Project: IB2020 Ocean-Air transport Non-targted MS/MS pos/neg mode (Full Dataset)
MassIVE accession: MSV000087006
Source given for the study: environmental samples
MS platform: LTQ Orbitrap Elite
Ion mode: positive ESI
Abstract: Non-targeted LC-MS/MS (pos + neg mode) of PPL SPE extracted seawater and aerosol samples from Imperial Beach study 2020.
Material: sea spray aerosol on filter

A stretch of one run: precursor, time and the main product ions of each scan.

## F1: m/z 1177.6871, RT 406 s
(493.259,0.082) | (533.284,0.076) | (551.302,0.285) | (591.331,0.180) | (609.345,0.283) | (610.337,0.094) |
(649.369,0.101) | (667.383,0.174) | (725.424,0.071) | (1177.685,1.000)

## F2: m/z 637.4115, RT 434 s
(636.398,0.144) | (637.411,1.000)

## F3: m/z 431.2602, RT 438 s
(431.260,1.000)

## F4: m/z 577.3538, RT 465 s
(287.145,0.009) | (345.187,0.009) | (505.333,0.289) | (506.336,0.067) | (577.349,1.000)

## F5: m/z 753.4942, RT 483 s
(753.494,1.000)

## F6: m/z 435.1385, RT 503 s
(243.046,0.028) | (257.062,0.025) | (369.080,0.023) | (371.093,0.029) | (389.106,0.159) | (394.110,0.115) |
(407.117,0.528) | (412.123,1.000) | (430.133,0.688) | (435.141,0.124)

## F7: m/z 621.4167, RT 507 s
(620.405,0.104) | (621.417,1.000)

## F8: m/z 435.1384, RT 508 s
(312.946,0.036) | (353.090,0.031) | (367.065,0.034) | (369.080,0.198) | (387.091,0.030) | (389.106,0.309) |
(394.109,0.027) | (407.117,1.000) | (412.122,0.242) | (430.134,0.174)

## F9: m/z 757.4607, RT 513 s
(214.252,0.208) | (215.256,0.087) | (230.247,1.000) | (231.250,0.479) | (232.254,0.089) | (661.421,0.040) |
(679.429,0.191) | (697.440,0.668) | (739.446,0.186) | (757.462,0.973)

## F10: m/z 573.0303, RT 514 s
(125.000,0.868) | (143.010,0.044) | (169.026,1.000) | (170.029,0.038) | (201.008,0.057) | (245.034,0.134) |
(247.031,0.045) | (267.003,0.243) | (343.010,0.120) | (345.008,0.040)

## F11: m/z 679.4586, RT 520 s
(679.457,1.000)

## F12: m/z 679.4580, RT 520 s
(679.457,1.000) | (679.556,0.029) | (679.602,0.032)

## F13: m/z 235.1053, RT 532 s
(111.053,0.216) | (151.039,0.568) | (152.042,0.028) | (235.106,1.000)

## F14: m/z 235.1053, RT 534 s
(111.053,0.172) | (151.039,0.439) | (152.042,0.007) | (235.105,1.000)

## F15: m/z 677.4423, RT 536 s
(677.442,1.000)

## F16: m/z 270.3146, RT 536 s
(270.046,0.252) | (270.103,0.028) | (270.243,0.106) | (270.315,1.000)

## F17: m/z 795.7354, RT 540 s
(184.072,0.014) | (242.284,1.000) | (243.287,0.099) | (258.278,0.307) | (371.164,0.011) | (459.328,0.020) |
(473.344,0.086) | (474.347,0.122) | (737.498,0.011)

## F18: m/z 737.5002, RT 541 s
(737.500,1.000) | (737.662,0.028)

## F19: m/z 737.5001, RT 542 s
(737.500,1.000) | (737.612,0.029) | (737.664,0.028)

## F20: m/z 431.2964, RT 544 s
(430.321,0.108) | (431.296,1.000)

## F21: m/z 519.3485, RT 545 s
(518.373,0.175) | (519.348,1.000)

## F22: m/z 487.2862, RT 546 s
(487.229,0.139) | (487.286,1.000) | (487.357,0.360)

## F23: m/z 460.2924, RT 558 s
(133.085,0.479) | (175.147,1.000) | (176.151,0.692) | (230.152,0.361) | (326.255,0.353) | (381.953,0.358) |
(404.204,0.818) | (442.292,0.522) | (442.339,0.727) | (455.997,0.443)

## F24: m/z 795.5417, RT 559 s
(795.541,1.000) | (795.670,0.034) | (795.724,0.032)

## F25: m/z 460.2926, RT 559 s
(236.148,1.000) | (385.270,0.759) | (388.268,0.771) | (404.204,0.950) | (424.323,0.762) | (442.336,0.979)

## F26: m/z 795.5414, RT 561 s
(795.541,1.000)

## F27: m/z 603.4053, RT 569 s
(561.358,0.006) | (603.406,1.000)

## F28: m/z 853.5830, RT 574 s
(853.583,1.000) | (853.722,0.038) | (853.787,0.039)

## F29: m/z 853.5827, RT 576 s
(853.583,1.000) | (853.723,0.031) | (853.787,0.033)

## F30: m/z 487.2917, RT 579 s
(89.059,0.777) | (95.085,0.522) | (109.101,0.517) | (121.101,0.621) | (123.117,0.481) | (133.086,0.669) |
(151.076,0.484) | (239.147,0.498) | (319.134,1.000) | (375.199,0.542)

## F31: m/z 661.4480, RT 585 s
(661.448,1.000)

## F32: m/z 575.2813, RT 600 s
(455.333,0.032) | (456.336,0.008) | (495.325,0.008) | (575.282,1.000)

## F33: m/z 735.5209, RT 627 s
(735.521,1.000)

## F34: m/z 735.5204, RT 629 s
(735.521,1.000)

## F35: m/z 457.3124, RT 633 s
(50.817,0.017) | (50.929,0.005) | (457.306,1.000)

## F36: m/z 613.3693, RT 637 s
(515.330,0.006) | (613.369,1.000)

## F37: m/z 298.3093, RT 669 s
(298.076,0.131) | (298.275,0.136) | (298.309,1.000)

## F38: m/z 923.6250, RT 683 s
(89.058,0.015) | (425.324,0.109) | (469.339,0.019) | (513.374,0.982) | (514.379,0.026) | (755.617,0.043) |
(843.667,1.000) | (844.676,0.047) | (892.177,0.015) | (923.634,0.099)

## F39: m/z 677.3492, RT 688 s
(557.401,0.033) | (558.406,0.010) | (677.351,1.000)

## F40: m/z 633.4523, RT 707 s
(633.329,0.101) | (633.453,1.000)

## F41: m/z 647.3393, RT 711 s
(527.388,0.036) | (528.391,0.011) | (647.338,1.000)

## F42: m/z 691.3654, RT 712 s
(571.415,0.032) | (572.420,0.009) | (691.365,1.000)

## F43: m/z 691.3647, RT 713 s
(571.416,0.029) | (572.420,0.009) | (691.365,1.000)

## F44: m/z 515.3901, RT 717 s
(515.266,0.166) | (515.390,1.000)

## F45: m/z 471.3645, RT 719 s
(471.237,0.115) | (471.364,1.000)

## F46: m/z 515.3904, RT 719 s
(395.312,0.005) | (515.390,1.000)

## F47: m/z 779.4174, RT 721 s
(134.914,0.008) | (183.927,0.008) | (346.278,0.009) | (383.772,0.008) | (455.327,0.009) | (568.291,0.008) |
(593.706,0.008) | (623.762,0.008) | (659.461,0.021) | (779.419,1.000)

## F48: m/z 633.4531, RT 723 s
(633.326,0.109) | (633.452,1.000) | (633.583,0.028)

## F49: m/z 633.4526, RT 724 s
(513.372,0.006) | (633.453,1.000)

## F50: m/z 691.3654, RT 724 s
(168.160,0.161) | (217.839,0.199) | (340.111,0.203) | (413.308,0.173) | (571.415,1.000) | (572.415,0.272)

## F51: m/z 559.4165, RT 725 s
(439.338,0.005) | (559.416,1.000)

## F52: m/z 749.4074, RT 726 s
(181.217,0.007) | (385.177,0.330) | (386.180,0.307) | (387.177,0.099) | (388.177,0.014) | (403.187,0.016) |
(404.190,0.013) | (629.459,0.027) | (664.530,0.005) | (749.406,1.000)

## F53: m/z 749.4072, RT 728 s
(385.177,0.420) | (386.180,0.347) | (387.177,0.169) | (388.180,0.014) | (403.188,0.023) | (404.194,0.011) |
(629.456,0.022) | (630.458,0.009) | (653.905,0.010) | (749.406,1.000)

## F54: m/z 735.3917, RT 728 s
(143.995,0.191) | (354.673,0.185) | (371.163,0.314) | (372.164,0.342) | (385.178,0.314) | (386.178,0.554) |
(556.201,0.278) | (558.996,0.184) | (615.444,1.000) | (616.439,0.561)

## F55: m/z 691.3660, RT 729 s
(571.414,0.028) | (572.412,0.009) | (691.356,1.000)

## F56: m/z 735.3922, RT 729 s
(199.054,0.006) | (341.270,0.010) | (371.163,0.013) | (372.167,0.010) | (385.177,0.008) | (386.182,0.008) |
(529.601,0.006) | (615.440,0.027) | (616.437,0.009) | (735.383,1.000)

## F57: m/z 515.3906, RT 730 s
(395.312,0.009) | (515.390,1.000)

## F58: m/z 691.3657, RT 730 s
(385.293,0.007) | (571.416,0.031) | (572.419,0.009) | (611.400,0.007) | (691.360,1.000)

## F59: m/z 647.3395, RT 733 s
(527.391,0.031) | (528.390,0.009) | (647.339,1.000)

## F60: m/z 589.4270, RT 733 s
(589.304,0.103) | (589.427,1.000)

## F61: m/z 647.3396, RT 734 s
(297.237,0.006) | (527.391,0.036) | (528.391,0.010) | (567.374,0.007) | (647.333,1.000)

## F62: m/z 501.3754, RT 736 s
(501.277,0.100) | (501.375,1.000)

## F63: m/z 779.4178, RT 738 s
(122.011,0.011) | (161.838,0.011) | (196.017,0.010) | (407.911,0.010) | (451.329,0.010) | (479.735,0.011) |
(558.892,0.009) | (659.462,0.021) | (750.041,0.010) | (779.417,1.000)

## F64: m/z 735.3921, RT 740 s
(216.944,0.006) | (341.834,0.006) | (371.159,0.011) | (372.165,0.015) | (385.176,0.013) | (386.179,0.010) |
(615.439,0.032) | (616.445,0.012) | (648.241,0.006) | (735.391,1.000)

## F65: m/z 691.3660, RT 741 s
(283.263,0.008) | (284.267,0.006) | (373.806,0.005) | (548.861,0.006) | (571.417,0.036) | (572.413,0.008) |
(691.365,1.000)

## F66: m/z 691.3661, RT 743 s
(283.262,0.006) | (284.263,0.005) | (311.294,0.006) | (571.416,0.033) | (572.418,0.008) | (691.366,1.000)

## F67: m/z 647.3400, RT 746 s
(527.390,0.036) | (528.394,0.013) | (647.339,1.000)

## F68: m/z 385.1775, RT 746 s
(385.177,1.000) | (385.291,0.272)

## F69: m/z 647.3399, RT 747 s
(527.391,0.032) | (528.390,0.011) | (647.339,1.000)

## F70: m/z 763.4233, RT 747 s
(260.192,0.013) | (385.178,0.109) | (386.179,0.068) | (387.177,0.077) | (399.192,0.094) | (400.196,0.070) |
(401.149,0.026) | (401.195,0.067) | (643.468,0.020) | (763.421,1.000)

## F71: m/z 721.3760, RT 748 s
(63.923,0.006) | (70.028,0.006) | (199.054,0.006) | (359.148,0.006) | (385.178,0.015) | (397.273,0.030) |
(489.697,0.006) | (601.422,0.019) | (654.351,0.007) | (721.365,1.000)

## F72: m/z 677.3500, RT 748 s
(83.949,0.008) | (167.008,0.005) | (188.220,0.006) | (270.235,0.005) | (330.141,0.006) | (449.799,0.006) |
(552.574,0.006) | (557.400,0.026) | (677.341,1.000)

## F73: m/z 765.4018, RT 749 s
(119.115,0.009) | (145.962,0.010) | (252.211,0.010) | (269.140,0.014) | (387.177,0.015) | (645.453,0.030) |
(694.014,0.010) | (719.346,0.010) | (763.214,0.010) | (765.403,1.000)

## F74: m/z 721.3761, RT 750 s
(181.163,0.006) | (264.052,0.009) | (304.020,0.008) | (333.277,0.006) | (357.146,0.014) | (385.175,0.015) |
(397.275,0.027) | (601.426,0.025) | (678.499,0.007) | (721.369,1.000)

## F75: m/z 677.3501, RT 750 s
(168.915,0.005) | (228.012,0.006) | (294.146,0.005) | (501.274,0.006) | (501.882,0.006) | (556.418,0.006) |
(557.399,0.030) | (558.402,0.007) | (601.434,0.005) | (677.341,1.000)

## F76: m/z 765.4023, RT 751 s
(127.121,0.011) | (150.962,0.011) | (319.296,0.011) | (416.359,0.014) | (437.191,0.012) | (443.988,0.012) |
(563.541,0.011) | (579.301,0.011) | (645.451,0.012) | (765.403,1.000)

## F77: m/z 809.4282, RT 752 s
(193.110,0.021) | (247.892,0.016) | (248.782,0.017) | (249.758,0.017) | (379.467,0.021) | (406.451,0.020) |
(407.859,0.021) | (420.239,0.018) | (689.473,0.030) | (809.428,1.000)

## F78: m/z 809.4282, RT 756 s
(56.962,0.019) | (70.989,0.018) | (145.062,0.019) | (242.290,0.019) | (383.862,0.018) | (387.810,0.026) |
(481.535,0.029) | (495.557,0.028) | (662.821,0.018) | (809.428,1.000)

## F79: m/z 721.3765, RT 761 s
(76.926,0.007) | (99.065,0.007) | (245.115,0.008) | (292.796,0.007) | (385.177,0.017) | (397.272,0.049) |
(583.516,0.007) | (601.426,0.027) | (602.424,0.008) | (721.377,1.000)

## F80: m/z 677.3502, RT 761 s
(87.960,0.007) | (122.991,0.010) | (124.892,0.006) | (137.095,0.007) | (312.672,0.007) | (453.135,0.007) |
(557.402,0.044) | (575.404,0.006) | (658.734,0.006) | (677.344,1.000)

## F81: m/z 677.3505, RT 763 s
(179.952,0.007) | (210.942,0.008) | (273.337,0.007) | (299.002,0.008) | (317.988,0.007) | (399.792,0.007) |
(557.399,0.030) | (620.617,0.008) | (637.387,0.007) | (677.345,1.000)

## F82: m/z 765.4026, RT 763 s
(117.892,0.010) | (130.101,0.011) | (207.891,0.012) | (341.265,0.017) | (428.121,0.012) | (478.551,0.018) |
(482.930,0.012) | (645.448,0.023) | (765.401,1.000)

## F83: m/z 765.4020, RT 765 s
(63.013,0.010) | (93.981,0.010) | (161.824,0.012) | (163.884,0.012) | (478.242,0.013) | (577.081,0.012) |
(645.440,0.014) | (765.402,1.000)

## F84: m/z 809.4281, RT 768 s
(108.132,0.022) | (242.957,0.023) | (407.346,0.022) | (428.712,0.022) | (615.238,0.022) | (615.675,0.022) |
(654.762,0.029) | (692.237,0.024) | (717.918,0.022) | (809.426,1.000)

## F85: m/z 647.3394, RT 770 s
(254.039,0.006) | (283.148,0.006) | (385.180,0.028) | (395.115,0.006) | (409.690,0.007) | (527.387,0.031) |
(597.013,0.007) | (612.880,0.006) | (636.595,0.007) | (647.338,1.000)

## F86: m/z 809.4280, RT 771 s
(76.017,0.023) | (302.244,0.024) | (312.346,0.033) | (316.701,0.026) | (333.303,0.023) | (385.176,0.027) |
(467.104,0.025) | (524.447,0.023) | (652.247,0.022) | (809.427,1.000)

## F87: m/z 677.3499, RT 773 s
(59.968,0.007) | (67.975,0.009) | (189.006,0.009) | (309.019,0.010) | (385.179,0.015) | (557.407,0.037) |
(594.516,0.009) | (677.343,1.000)

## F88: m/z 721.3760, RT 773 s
(65.052,0.009) | (134.980,0.009) | (144.100,0.009) | (149.182,0.010) | (385.172,0.015) | (397.272,0.078) |
(601.425,0.025) | (642.771,0.010) | (712.089,0.009) | (721.376,1.000)

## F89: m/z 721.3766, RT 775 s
(85.101,0.010) | (86.076,0.011) | (95.973,0.012) | (385.180,0.021) | (397.274,0.076) | (431.747,0.011) |
(575.814,0.012) | (601.423,0.022) | (637.660,0.011) | (721.376,1.000)

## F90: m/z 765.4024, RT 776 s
(59.954,0.016) | (78.060,0.019) | (78.922,0.017) | (101.120,0.017) | (116.950,0.015) | (318.111,0.018) |
(330.355,0.015) | (534.839,0.015) | (600.216,0.017) | (765.403,1.000)

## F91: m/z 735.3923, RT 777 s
(88.870,0.012) | (105.869,0.011) | (152.851,0.011) | (359.941,0.011) | (370.056,0.013) | (385.178,0.018) |
(583.129,0.010) | (615.437,0.019) | (634.992,0.011) | (735.391,1.000)

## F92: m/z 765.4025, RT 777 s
(101.127,0.017) | (212.848,0.018) | (248.248,0.017) | (261.806,0.020) | (385.179,0.040) | (424.980,0.018) |
(584.023,0.018) | (614.288,0.019) | (757.100,0.018) | (765.402,1.000)

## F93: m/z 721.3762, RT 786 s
(140.129,0.018) | (180.019,0.016) | (290.876,0.015) | (332.955,0.017) | (357.145,0.015) | (371.934,0.015) |
(397.274,0.127) | (560.016,0.016) | (601.425,0.025) | (721.377,1.000)

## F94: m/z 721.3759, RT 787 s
(51.997,0.019) | (113.078,0.019) | (121.951,0.020) | (124.120,0.019) | (152.851,0.019) | (246.170,0.019) |
(386.885,0.019) | (397.272,0.141) | (503.269,0.019) | (721.377,1.000)

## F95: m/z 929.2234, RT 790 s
(86.054,0.074) | (93.982,0.073) | (196.943,0.068) | (262.131,0.073) | (341.912,0.067) | (628.355,0.069) |
(690.540,0.108) | (732.522,0.066) | (813.063,0.078) | (929.221,1.000)

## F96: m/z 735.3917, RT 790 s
(84.104,0.020) | (90.067,0.018) | (118.886,0.018) | (120.952,0.019) | (147.093,0.017) | (249.872,0.019) |
(312.905,0.018) | (398.711,0.021) | (466.523,0.017) | (735.389,1.000)

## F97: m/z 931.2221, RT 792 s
(71.938,0.075) | (158.117,0.073) | (269.930,0.081) | (387.239,0.077) | (422.812,0.081) | (548.835,0.082) |
(573.589,0.079) | (858.501,0.074) | (861.258,0.081) | (931.223,1.000)

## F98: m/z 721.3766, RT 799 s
(281.043,0.030) | (297.241,0.068) | (355.206,0.025) | (357.414,0.025) | (358.146,0.025) | (397.273,0.199) |
(416.477,0.025) | (447.440,0.028) | (499.732,0.028) | (721.377,1.000)

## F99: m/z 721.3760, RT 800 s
(58.956,0.023) | (70.925,0.027) | (98.103,0.023) | (274.127,0.022) | (297.242,0.033) | (397.273,0.226) |
(399.428,0.025) | (601.424,0.040) | (605.092,0.024) | (721.376,1.000)

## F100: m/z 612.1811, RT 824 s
(91.057,0.441) | (167.055,0.279) | (239.094,0.561) | (241.091,0.252) | (299.061,0.376) | (301.058,0.346) |
(355.069,0.599) | (356.069,0.384) | (357.067,1.000) | (420.992,0.190)
